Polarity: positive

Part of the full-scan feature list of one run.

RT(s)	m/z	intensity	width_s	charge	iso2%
157	89.507	3.2e3	91	-	-
157	409.216	3.2e3	2	-	-
157	392.188	8.0e3	2	2	-
157	403.894	7.9e3	2	3	-
157	373.215	6.8e3	1	2	-
157	261.795	4.9e3	1	-	-
157	218.977	4.3e3	3	-	-
157	416.544	3.6e3	2	3	-
157	419.168	3.5e3	2	3	-
157	494.951	3.3e3	2	-	-
158	520.505	2.2e4	2	-	-
158	520.308	1.7e4	2	1	-
158	520.709	1.5e4	2	-	-
158	650.380	1.4e4	2	2	-
158	650.128	9.3e3	2	2	-
158	520.906	8.0e3	2	-	-
158	609.279	7.8e3	2	-	-
158	442.591	5.6e3	2	-	-
158	384.228	4.7e3	2	-	-
158	521.110	3.5e3	2	-	-
158	451.568	3.2e3	2	3	-
158	476.240	6.7e3	1	-	-
158	475.990	6.5e3	2	2	-
158	201.091	4.8e3	2	-	-
158	456.651	3.9e3	2	-	-
158	456.845	3.8e3	2	-	-
158	574.498	3.5e3	2	-	-
158	575.340	3.4e3	2	2	-
158	332.182	1.6e4	2	1	-
158	733.844	7.8e3	2	1	-
158	502.217	7.3e3	2	3	-
158	310.522	6.4e3	1	-	-
158	507.933	5.5e3	2	3	-
158	634.317	5.0e3	3	3	-
158	118.067	4.8e3	2	-	-
158	752.819	3.1e3	2	-	-
159	508.105	4.5e3	2	-	-
159	390.802	2.4e4	2	-	-
159	390.599	1.9e4	3	-	-
159	391.004	1.3e4	2	-	-
159	488.253	1.3e4	2	-	-
159	488.001	1.1e4	3	2	-
159	190.090	9.2e3	2	-	-
159	325.673	8.8e3	2	3	-
159	325.840	8.4e3	2	-	-
159	391.205	5.4e3	2	-	-
159	488.754	3.2e3	2	-	-
160	371.228	1.4e4	2	1	-
160	594.109	5.8e3	2	-	-
160	593.911	5.4e3	2	-	-
160	168.025	4.2e3	116	-	-
160	440.254	3.7e3	3	-	-
160	519.766	1.1e4	2	-	-
160	272.933	7.5e3	4	-	-
160	257.975	5.1e3	5	-	-
160	177.138	4.0e3	6	-	-
160	494.270	7.2e3	2	2	-
160	699.349	6.8e3	2	-	-
160	90.526	4.1e3	108	-	-
160	658.355	3.9e3	2	3	-
160	699.864	3.6e3	3	-	-
160	594.308	3.3e3	3	-	-
161	494.023	6.0e3	3	2	-
161	357.217	4.6e3	2	2	-
161	687.318	3.9e3	2	2	-
161	713.431	3.6e3	2	1	-
161	699.100	5.0e3	2	2	-
161	278.027	3.2e3	1	-	-
161	377.146	1.9e4	2	-	-
161	272.186	1.9e4	2	-	-
161	399.126	8.7e3	2	-	-
161	336.193	4.2e3	2	-	-
161	417.450	1.1e4	2	2	-
161	328.160	9.8e3	2	2	-
161	417.700	9.7e3	2	-	-
161	215.125	8.4e3	3	-	-
161	556.265	7.2e3	2	3	-
161	814.916	6.2e3	2	2	-
161	605.311	4.2e3	3	2	-
161	537.613	3.3e3	2	3	-
161	672.349	3.3e3	2	2	-
162	147.092	1.3e4	4	1	-
162	246.170	1.2e4	2	-	-
162	219.108	3.9e3	2	-	-
162	778.386	1.9e4	2	-	-
162	541.285	1.8e4	2	2	-
162	506.621	5.2e3	3	3	-
162	787.122	4.9e3	2	2	-
162	630.099	4.3e3	2	-	-
162	546.083	3.2e3	3	-	-
162	546.490	3.1e3	2	-	-
162	682.852	3.1e3	1	-	-
162	759.374	2.2e4	2	-	-
162	948.460	2.0e4	2	1	-
162	948.207	1.5e4	2	2	-
162	758.571	1.2e4	2	-	-
162	759.576	1.0e4	2	-	-
162	766.560	9.1e3	3	-	-
162	766.759	8.5e3	3	-	-
162	766.358	7.9e3	2	-	-
162	787.367	7.3e3	2	-	-
162	330.204	5.4e3	2	-	-
162	506.964	5.2e3	3	3	-
162	830.595	4.1e3	2	-	-
162	546.281	4.0e3	2	-	-
162	830.393	3.5e3	2	-	-
162	787.868	3.4e3	2	-	-
162	373.844	3.4e3	2	-	-
162	957.694	3.2e3	2	2	-
163	948.961	9.3e3	3	-	-
163	766.959	4.6e3	3	-	-
163	759.768	4.1e3	3	-	-
163	236.073	3.7e3	4	-	-
163	700.363	3.6e3	3	1	-
163	957.949	3.5e3	2	2	-
163	441.239	3.1e3	3	-	-
163	749.874	6.6e3	2	-	-
163	583.499	4.1e3	2	-	-
163	998.824	3.3e3	2	-	-
163	560.492	3.2e3	1	-	-
163	441.231	3.1e3	3	-	-
163	511.759	1.6e4	2	-	-
163	511.508	1.5e4	2	-	-
163	573.307	1.1e4	2	-	-
163	749.122	8.7e3	2	2	-
163	681.671	8.1e3	2	3	-
163	465.923	6.4e3	2	3	-
163	486.588	6.4e3	2	3	-
163	583.703	5.4e3	2	-	-
163	176.554	5.3e3	76	-	-
163	583.900	5.0e3	2	-	-
163	698.375	4.4e3	2	2	-
163	486.418	4.3e3	2	3	-
163	521.246	4.3e3	2	-	-
163	640.328	4.0e3	4	1	-
163	498.058	4.0e3	2	-	-
163	364.185	3.7e3	3	-	-
163	520.999	3.5e3	2	-	-
163	236.070	3.5e3	5	-	-
164	516.310	1.3e4	2	2	-
164	622.323	8.4e3	2	-	-
164	622.068	6.0e3	2	-	-
164	320.723	5.0e3	2	-	-
164	517.261	4.1e3	3	2	-
164	512.257	4.0e3	2	-	-
164	497.862	3.6e3	2	-	-
164	578.801	3.3e3	3	2	-
164	491.930	6.7e3	2	3	-
164	622.814	5.9e3	3	-	-
164	506.273	4.9e3	3	2	-
164	619.298	4.3e3	2	-	-
164	498.257	3.8e3	2	-	-
164	394.875	1.5e4	2	3	-
164	591.809	5.5e3	2	2	-
164	737.390	3.5e3	3	-	-
165	478.489	1.7e4	2	-	-
165	478.240	1.5e4	3	2	-
165	413.884	1.5e4	2	3	-
165	620.317	5.2e3	2	2	-
165	478.991	4.6e3	1	-	-
165	447.565	4.6e3	2	3	-
165	462.228	3.2e3	2	-	-
165	456.684	7.0e3	2	-	-
165	637.312	6.9e3	2	3	-
165	874.417	4.7e3	2	-	-
165	400.583	4.0e3	2	3	-
165	426.531	3.7e3	2	3	-
165	431.241	3.5e3	2	-	-
165	487.726	3.3e3	2	2	-
165	304.794	3.2e3	1	-	-
165	278.119	1.0e4	2	-	-
165	538.780	9.2e3	2	-	-
165	538.531	7.5e3	2	-	-
165	236.999	4.8e3	7	-	-
165	455.977	4.1e3	2	-	-
165	548.288	3.6e3	2	2	-
165	365.188	3.6e3	4	-	-
165	364.985	3.3e3	2	-	-
166	300.199	1.6e4	3	-	-
166	415.249	6.9e3	3	-	-
166	378.168	4.1e3	2	-	-
166	384.875	4.0e3	3	3	-
166	343.542	1.6e4	3	3	-
166	343.131	8.7e3	2	-	-
166	514.805	6.3e3	2	2	-
166	688.770	5.5e3	2	2	-
166	360.238	4.7e3	3	-	-
166	365.862	4.0e3	2	-	-
166	456.485	1.2e4	2	-	-
166	525.866	5.0e3	2	-	-
166	582.282	4.7e3	2	3	-
166	608.315	4.4e3	2	3	-
166	526.066	4.1e3	2	-	-
166	607.969	3.8e3	2	3	-
166	580.086	3.2e3	2	-	-
166	724.009	3.2e3	2	3	-
166	381.456	3.2e3	2	-	-
166	507.938	3.2e3	2	3	-
166	344.203	3.1e3	3	-	-
167	456.234	1.3e4	2	2	-
